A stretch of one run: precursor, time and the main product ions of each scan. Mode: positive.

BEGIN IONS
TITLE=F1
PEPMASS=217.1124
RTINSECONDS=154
141.0985 999
159.9468 999
127.8863 836
91.0436 673
183.1016 673
199.1241 673
109.1027 627
150.1033 557
170.8688 418
END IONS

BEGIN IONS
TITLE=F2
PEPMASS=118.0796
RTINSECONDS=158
76.9266 999
END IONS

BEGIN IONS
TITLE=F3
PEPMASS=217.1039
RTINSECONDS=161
217.1031 999
191.1151 115
195.9593 112
152.9386 82
84.9566 73
177.0517 73
192.9979 73
END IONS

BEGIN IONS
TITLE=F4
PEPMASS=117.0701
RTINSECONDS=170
117.0698 999
85.9434 137
END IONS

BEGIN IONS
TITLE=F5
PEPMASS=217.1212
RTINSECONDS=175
213.9557 999
159.0786 935
146.9956 774
189.0732 709
101.9997 645
192.9265 516
END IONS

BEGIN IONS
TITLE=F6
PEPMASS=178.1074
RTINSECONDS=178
142.0443 999
158.9980 793
91.0544 764
167.0672 617
END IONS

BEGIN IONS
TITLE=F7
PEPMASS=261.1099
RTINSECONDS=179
261.1086 999
230.0755 114
146.1159 103
245.1313 100
189.0518 81
252.9132 59
197.1332 47
199.0923 47
END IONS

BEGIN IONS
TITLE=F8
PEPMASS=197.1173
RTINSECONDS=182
197.1190 999
179.1072 490
133.0992 186
135.1150 80
137.0595 78
190.9964 72
173.0050 61
107.0795 58
138.0066 58
76.9254 52
137.0940 52
161.0981 45
195.0189 42
94.0732 38
113.0616 36
118.9205 36
END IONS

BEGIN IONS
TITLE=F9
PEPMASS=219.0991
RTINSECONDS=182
219.0982 999
203.1797 190
180.9939 181
217.0413 123
117.0653 104
191.1054 101
147.1162 74
185.0315 74
183.1392 67
203.1281 58
214.9128 52
END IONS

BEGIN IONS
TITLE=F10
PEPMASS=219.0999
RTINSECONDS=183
219.0968 999
190.9598 97
201.1102 86
142.0177 64
193.0405 61
172.9462 58
102.9672 55
END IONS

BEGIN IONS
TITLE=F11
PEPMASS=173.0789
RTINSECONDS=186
173.0805 999
150.0142 321
132.0028 150
150.0653 93
137.0592 87
141.9790 87
119.0491 81
133.9321 81
111.9321 75
167.9474 75
137.0944 66
149.9425 66
88.0100 54
148.0157 54
139.0313 51
END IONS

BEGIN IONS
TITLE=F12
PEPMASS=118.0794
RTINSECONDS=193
118.0855 999
117.0692 152
117.0441 37
END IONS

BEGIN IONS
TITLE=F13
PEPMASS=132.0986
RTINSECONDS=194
86.0959 999
105.0398 149
104.0103 96
122.0199 70
END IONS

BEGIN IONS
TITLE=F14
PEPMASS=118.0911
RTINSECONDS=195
91.0520 999
115.0566 555
END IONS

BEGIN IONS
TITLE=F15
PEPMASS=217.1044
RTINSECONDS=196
217.1024 999
177.0257 109
129.0687 98
215.0402 74
123.0775 59
165.0102 50
END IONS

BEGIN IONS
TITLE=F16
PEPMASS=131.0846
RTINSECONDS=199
131.0845 999
86.0958 291
120.0272 76
84.0831 71
90.9496 58
122.0145 58
89.9659 56
91.0527 46
113.9608 46
113.9421 44
128.0582 39
97.0081 35
END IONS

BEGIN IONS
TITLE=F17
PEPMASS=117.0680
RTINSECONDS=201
117.0681 999
115.0540 367
93.0138 259
112.9378 208
76.9332 194
END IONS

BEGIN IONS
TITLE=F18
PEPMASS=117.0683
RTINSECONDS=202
117.0698 999
83.5785 161
END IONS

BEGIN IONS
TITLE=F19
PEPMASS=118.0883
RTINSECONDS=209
118.0864 999
91.0512 92
115.0537 42
END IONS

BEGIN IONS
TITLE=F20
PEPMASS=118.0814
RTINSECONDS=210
118.0854 999
117.0708 107
118.0635 62
END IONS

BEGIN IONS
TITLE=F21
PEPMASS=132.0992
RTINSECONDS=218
86.0946 999
132.1026 696
107.0146 113
128.0600 61
90.9001 52
END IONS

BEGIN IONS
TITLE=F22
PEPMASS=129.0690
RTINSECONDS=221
129.0686 999
115.5060 56
END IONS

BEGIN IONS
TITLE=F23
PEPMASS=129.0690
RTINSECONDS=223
129.0689 999
117.0055 67
END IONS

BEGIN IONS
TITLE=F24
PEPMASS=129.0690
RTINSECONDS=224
129.0695 999
118.0162 47
78.9952 46
124.9646 44
END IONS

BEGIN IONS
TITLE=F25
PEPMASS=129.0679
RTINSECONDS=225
129.0683 999
128.0602 138
128.0324 43
129.0263 29
END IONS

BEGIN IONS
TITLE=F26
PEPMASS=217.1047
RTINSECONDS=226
217.1030 999
181.0986 103
202.0842 92
175.9554 89
176.9701 87
160.8801 84
201.0064 81
208.0571 81
191.9219 73
202.9637 68
204.0564 68
167.0856 65
182.1302 57
215.1333 57
118.9185 46
END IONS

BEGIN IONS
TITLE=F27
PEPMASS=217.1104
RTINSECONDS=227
83.0529 999
155.0665 931
179.1161 885
155.0889 726
182.0513 726
119.0479 613
170.9821 613
204.9337 522
132.9642 477
153.9737 477
212.9564 431
END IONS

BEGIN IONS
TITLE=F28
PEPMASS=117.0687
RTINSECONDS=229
117.0671 999
91.0540 171
115.0540 151
93.0354 71
109.9586 65
END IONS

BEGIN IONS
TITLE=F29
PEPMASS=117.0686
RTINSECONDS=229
117.0693 999
115.0515 340
74.9357 48
END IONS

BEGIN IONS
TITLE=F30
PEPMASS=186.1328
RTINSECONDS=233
163.1166 999
181.1237 425
186.1321 218
159.1147 142
127.0940 123
145.1055 120
135.0081 83
173.0833 83
164.9817 81
75.0264 76
139.9656 76
164.1120 76
163.0023 69
180.0140 56
109.1002 54
183.1333 54
182.1205 52
89.0404 47
END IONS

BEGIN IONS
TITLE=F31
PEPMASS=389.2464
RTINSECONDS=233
389.2509 999
387.2343 154
376.1793 92
196.9031 75
111.0796 72
354.0676 70
141.0665 61
236.0857 61
349.0298 61
356.1539 61
264.9834 55
326.1985 55
329.0863 55
224.9385 53
261.1022 53
247.0874 48
314.8965 48
356.0012 48
END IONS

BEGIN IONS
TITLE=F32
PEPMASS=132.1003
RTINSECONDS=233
86.0945 999
132.0990 260
122.0205 116
129.0677 83
113.0632 81
87.1002 40
90.9021 40
END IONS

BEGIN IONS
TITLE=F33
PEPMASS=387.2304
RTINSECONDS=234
387.2303 999
304.8648 358
290.8943 326
149.0238 315
310.9118 304
169.1203 293
202.9684 271
177.0921 261
293.1732 228
328.8255 217
147.1187 206
97.0993 185
367.2679 174
END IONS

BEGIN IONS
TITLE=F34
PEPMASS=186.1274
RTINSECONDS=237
163.1156 999
181.1237 678
186.1278 455
127.0923 208
164.1156 116
80.0198 107
89.0375 101
161.9525 101
131.0875 95
74.9302 89
97.9938 86
121.0672 79
146.1037 79
101.0556 76
99.0620 73
153.0961 73
143.9918 70
162.0062 70
END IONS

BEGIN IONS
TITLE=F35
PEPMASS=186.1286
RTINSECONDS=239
163.1135 999
181.1263 342
145.1044 222
127.0900 79
97.0779 72
168.0061 66
186.1306 61
180.0148 59
END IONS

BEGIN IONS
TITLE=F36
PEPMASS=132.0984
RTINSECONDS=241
86.0963 999
132.1001 282
99.0297 107
89.0588 69
90.9030 46
END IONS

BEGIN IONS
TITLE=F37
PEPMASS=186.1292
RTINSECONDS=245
163.1147 999
145.1048 295
186.1311 265
181.1218 189
127.0906 174
99.0646 165
95.0166 145
164.1100 118
163.0418 110
121.0636 86
75.0256 69
93.0247 66
163.9411 64
178.9867 61
84.9577 54
128.0963 49
176.9337 49
118.9448 44
END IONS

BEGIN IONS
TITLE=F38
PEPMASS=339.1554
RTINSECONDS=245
339.1553 999
319.2451 125
193.0017 100
337.1048 84
199.1482 81
278.9986 79
323.1939 77
220.9517 72
306.2089 70
147.0258 67
337.1681 67
323.0946 65
244.1960 63
246.9198 63
168.9624 58
191.0598 58
188.2027 56
210.9449 56
END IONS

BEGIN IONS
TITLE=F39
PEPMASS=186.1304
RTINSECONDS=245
181.1252 999
163.1145 769
186.1303 257
127.0956 193
75.0255 153
145.1040 139
93.0372 119
158.1229 114
116.9953 87
77.0013 84
117.0718 82
175.1085 77
168.0717 74
161.0986 67
151.0760 59
161.9743 59
165.1070 54
127.0747 52
END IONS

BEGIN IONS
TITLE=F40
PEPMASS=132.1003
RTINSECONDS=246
86.0960 999
132.0977 260
90.9045 78
122.0164 75
117.0136 70
104.0088 55
END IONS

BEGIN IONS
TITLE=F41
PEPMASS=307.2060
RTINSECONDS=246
307.2094 999
171.0130 380
155.0200 193
305.1522 181
137.0087 143
270.1666 137
223.1095 131
280.3434 113
280.1367 110
224.1003 104
131.0860 101
164.8766 95
200.0921 92
239.1111 92
210.9972 89
281.0672 89
284.6960 89
154.0048 86
END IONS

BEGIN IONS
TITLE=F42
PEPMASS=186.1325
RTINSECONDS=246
163.1132 999
186.1286 344
145.1042 339
181.1255 160
127.0931 158
142.0783 127
162.9285 93
93.0372 83
164.1088 83
75.0260 78
105.0106 72
142.1181 65
159.9650 65
89.0421 60
146.0259 60
182.1266 57
169.0939 54
180.8133 52
END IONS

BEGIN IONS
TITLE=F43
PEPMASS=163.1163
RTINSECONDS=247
151.0635 999
133.0949 749
163.1144 694
160.0746 611
122.9710 541
86.0036 500
137.0546 500
84.9583 486
101.0350 486
118.0275 458
89.0425 416
110.0402 416
119.0430 389
145.1017 347
111.0466 222
150.9708 222
END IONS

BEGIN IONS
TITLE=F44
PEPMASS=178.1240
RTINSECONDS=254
178.1207 999
119.0499 145
131.0056 121
153.9785 101
154.0078 93
153.0518 85
167.9929 70
154.9742 67
155.9767 52
117.0784 49
156.0731 49
135.9452 44
83.0795 41
158.9659 41
END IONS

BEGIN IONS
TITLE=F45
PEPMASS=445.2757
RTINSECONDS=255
117.0874 999
381.4417 852
445.2790 786
185.0860 540
325.9854 540
341.0217 524
370.8263 508
89.0563 475
101.0955 475
215.0231 459
360.0124 459
136.9180 442
389.2540 377
319.0445 360
427.3180 360
253.1894 328
229.0053 311
175.1211 295
END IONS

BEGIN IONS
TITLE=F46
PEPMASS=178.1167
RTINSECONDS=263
178.1201 999
119.0492 155
80.0251 107
166.0580 96
116.0607 80
159.1159 72
91.0481 48
END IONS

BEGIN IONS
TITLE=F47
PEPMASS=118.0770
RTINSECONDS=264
76.9248 999
84.9261 672
115.0527 423
END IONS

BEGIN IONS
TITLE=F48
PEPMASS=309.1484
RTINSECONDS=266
307.1780 999
265.0914 791
281.8945 791
116.9842 729
263.1151 729
151.0943 708
119.0856 687
287.0340 666
291.9829 666
149.1258 625
217.9711 604
220.1815 604
248.8976 604
307.1364 604
192.8975 583
291.9230 583
293.1015 562
174.9153 541
END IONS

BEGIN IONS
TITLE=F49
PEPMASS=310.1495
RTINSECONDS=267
278.8983 999
310.1521 862
125.0618 783
259.1187 607
201.0855 548
167.0279 529
223.8201 529
195.0235 470
275.0071 392
219.8962 352
233.0882 333
251.0444 333
END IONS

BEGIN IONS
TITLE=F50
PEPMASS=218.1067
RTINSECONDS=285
218.1040 999
131.0475 457
140.9774 442
80.9492 428
191.0810 371
202.0750 357
211.9228 343
189.0206 328
82.9416 257
178.9442 243
END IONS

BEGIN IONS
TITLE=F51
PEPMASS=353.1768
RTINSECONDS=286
314.7343 999
246.8928 908
316.1084 817
121.0653 795
329.0579 795
75.0287 772
307.8517 750
145.1198 727
266.9937 727
280.9178 704
91.0372 659
243.1047 636
97.0745 567
331.1742 522
255.1495 432
333.3118 409
350.8779 363
END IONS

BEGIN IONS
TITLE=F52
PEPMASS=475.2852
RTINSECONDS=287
475.2899 999
452.0300 124
472.0190 116
168.9633 105
413.0720 102
473.3497 94
219.1172 91
387.0150 85
378.0329 80
397.2675 72
473.3069 72
236.1087 69
236.9690 69
257.0040 66
363.9640 66
246.0923 63
228.9452 61
421.0155 61
END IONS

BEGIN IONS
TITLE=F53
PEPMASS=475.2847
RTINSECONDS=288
475.2899 999
429.2800 123
440.4499 113
356.2235 104
396.9994 91
345.0929 88
472.2713 82
196.1723 79
219.0481 72
199.0542 69
264.0266 69
467.1367 69
320.2968 66
427.0910 66
455.3069 63
466.8199 60
112.9955 57
203.0211 57
END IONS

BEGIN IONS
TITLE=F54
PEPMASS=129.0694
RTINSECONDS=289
129.0701 999
127.0508 54
END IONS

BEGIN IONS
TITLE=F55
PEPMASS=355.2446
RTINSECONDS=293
355.2479 999
287.2161 87
205.1019 74
277.0746 74
173.0910 69
353.1743 69
86.0968 67
331.2964 65
319.2102 60
240.1207 58
279.8501 58
177.1618 54
218.9623 52
311.9586 52
155.0882 49
276.8533 49
169.0782 47
329.2080 40
END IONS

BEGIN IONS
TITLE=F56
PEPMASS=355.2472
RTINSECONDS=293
355.2484 999
331.2084 158
331.3062 137
321.0221 119
288.9238 107
321.2344 100
353.1777 97
147.0797 94
353.2372 91
268.9642 88
170.9513 85
184.9997 79
309.1101 79
315.1345 79
321.0867 79
155.1392 76
307.1906 76
294.9670 67
END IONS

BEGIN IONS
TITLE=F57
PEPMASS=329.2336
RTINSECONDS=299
327.2194 999
320.7422 816
313.1785 700
229.0941 666
304.8532 566
191.0367 550
176.9873 500
177.9725 500
111.1133 433
191.0047 400
262.0258 400
269.9975 400
89.0571 350
159.0621 350
201.0207 333
311.1876 333
287.1865 317
93.0688 267
END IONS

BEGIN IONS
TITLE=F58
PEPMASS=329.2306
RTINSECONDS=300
329.2275 999
117.0704 120
80.9452 108
98.9821 108
135.1075 96
81.0706 93
257.0725 81
296.0510 81
172.9510 69
171.0813 63
208.1222 63
260.1223 57
286.9619 57
324.9176 57
326.2729 54
228.0775 51
286.1977 51
241.1110 48
END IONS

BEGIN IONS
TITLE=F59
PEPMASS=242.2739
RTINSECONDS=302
208.9740 999
175.1476 864
201.9931 837
96.9981 783
159.1177 783
146.1483 756
198.9945 729
225.0004 675
133.0888 648
113.1309 594
151.0737 486
END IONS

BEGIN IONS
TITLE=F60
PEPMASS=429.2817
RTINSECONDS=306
429.2808 999
391.8540 105
420.4196 97
174.9945 94
362.8877 85
409.1419 82
283.2406 74
328.7931 68
405.1594 68
406.0662 68
256.9804 65
387.2321 62
425.9681 62
157.0882 60
353.2268 57
387.0722 57
408.1046 57
273.0360 54
END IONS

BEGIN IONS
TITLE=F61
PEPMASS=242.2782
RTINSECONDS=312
193.0830 999
231.0551 649
219.0607 596
223.1311 596
223.0960 473
184.0395 438
155.9697 403
219.9085 403
134.1083 333
END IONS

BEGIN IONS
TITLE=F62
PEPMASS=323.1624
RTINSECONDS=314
323.1593 999
310.1740 142
120.0922 131
278.9130 128
245.1032 121
278.8839 107
300.1527 104
262.1518 97
183.9549 93
291.0065 93
143.0913 90
257.1246 86
237.0440 83
305.2564 83
167.1443 76
242.9961 76
285.1088 76
307.1615 76
END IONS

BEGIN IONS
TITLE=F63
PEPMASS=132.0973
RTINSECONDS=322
86.0962 999
132.1006 592
108.9591 77
85.0265 65
108.9059 51
90.9015 47
END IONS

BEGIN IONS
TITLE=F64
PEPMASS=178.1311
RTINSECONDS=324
119.0510 999
136.4773 482
END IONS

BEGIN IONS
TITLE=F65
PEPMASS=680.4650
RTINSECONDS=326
680.4653 999
162.9181 57
635.1629 57
581.6281 56
636.0046 54
249.0022 52
483.8488 51
535.0400 49
637.9688 49
279.0089 47
581.7694 47
386.9529 46
603.6687 46
364.0475 44
677.4924 44
630.5389 42
313.1030 40
639.8224 39
END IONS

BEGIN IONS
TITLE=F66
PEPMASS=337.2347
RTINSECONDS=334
337.2321 999
335.1609 766
319.2814 144
117.0669 129
87.0457 121
274.9294 100
266.0023 94
196.1241 92
320.2816 89
237.1884 87
241.1248 84
318.0823 81
296.3524 79
303.1288 79
129.0703 71
331.2165 71
315.9694 68
259.1060 63
END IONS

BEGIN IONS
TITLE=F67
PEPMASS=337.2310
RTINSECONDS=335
335.1650 999
246.2466 75
308.9720 73
151.0985 69
121.9356 66
198.9974 66
117.0677 60
226.2271 56
302.2169 56
279.1628 49
320.2883 49
145.0650 47
267.2053 45
335.2118 45
215.0883 43
155.0810 41
159.0491 41
END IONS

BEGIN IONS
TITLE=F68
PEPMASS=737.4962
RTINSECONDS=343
737.4982 999
592.5255 91
735.5506 78
130.0620 68
674.7917 63
585.3436 58
302.9651 55
407.9992 53
125.0571 46
522.5895 46
716.5488 46
735.9042 45
692.0071 43
722.9923 43
684.4333 41
715.9875 38
735.3858 38
105.0681 35
END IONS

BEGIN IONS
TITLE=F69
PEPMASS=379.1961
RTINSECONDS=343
317.9098 999
239.1384 940
137.1335 852
111.0779 823
336.1977 793
201.0116 764
80.9455 705
142.9417 705
176.9355 705
320.2534 705
340.2074 676
377.1745 676
171.1021 617
360.2865 617
363.2515 617
END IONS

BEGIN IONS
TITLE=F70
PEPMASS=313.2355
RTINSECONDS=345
313.2339 999
228.1383 116
296.3059 93
215.0943 84
311.2328 84
306.3054 81
257.9364 74
267.2296 74
117.0695 71
173.0975 71
268.2303 61
289.0555 55
END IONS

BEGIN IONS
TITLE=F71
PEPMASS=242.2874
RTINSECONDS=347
242.2840 999
85.1002 113
143.9627 21
223.2355 20
205.1985 18
206.0129 17
END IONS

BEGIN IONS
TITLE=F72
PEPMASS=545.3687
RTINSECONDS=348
545.3705 999
393.9816 122
100.0781 101
471.2523 101
502.2668 98
543.0118 89
136.0743 86
301.1262 80
368.9355 80
395.1620 77
256.8927 71
434.9773 62
393.2438 59
358.2403 53
543.2220 53
525.4066 47
END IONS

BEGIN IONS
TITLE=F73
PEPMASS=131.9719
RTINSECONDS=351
86.0966 999
131.9753 78
113.9648 54
END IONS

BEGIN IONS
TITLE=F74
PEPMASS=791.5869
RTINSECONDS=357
791.5960 999
773.5516 547
156.9846 274
328.8975 223
496.2251 223
233.1711 210
117.0923 191
609.5858 185
646.9885 185
771.9832 178
774.6222 178
325.2745 172
487.0510 172
204.9240 165
768.8976 159
602.4717 153
775.5545 153
304.1418 146
END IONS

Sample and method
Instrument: maXis
Study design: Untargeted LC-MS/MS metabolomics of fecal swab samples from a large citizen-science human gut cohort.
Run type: blank
Dataset: AmericanGut3K dataset
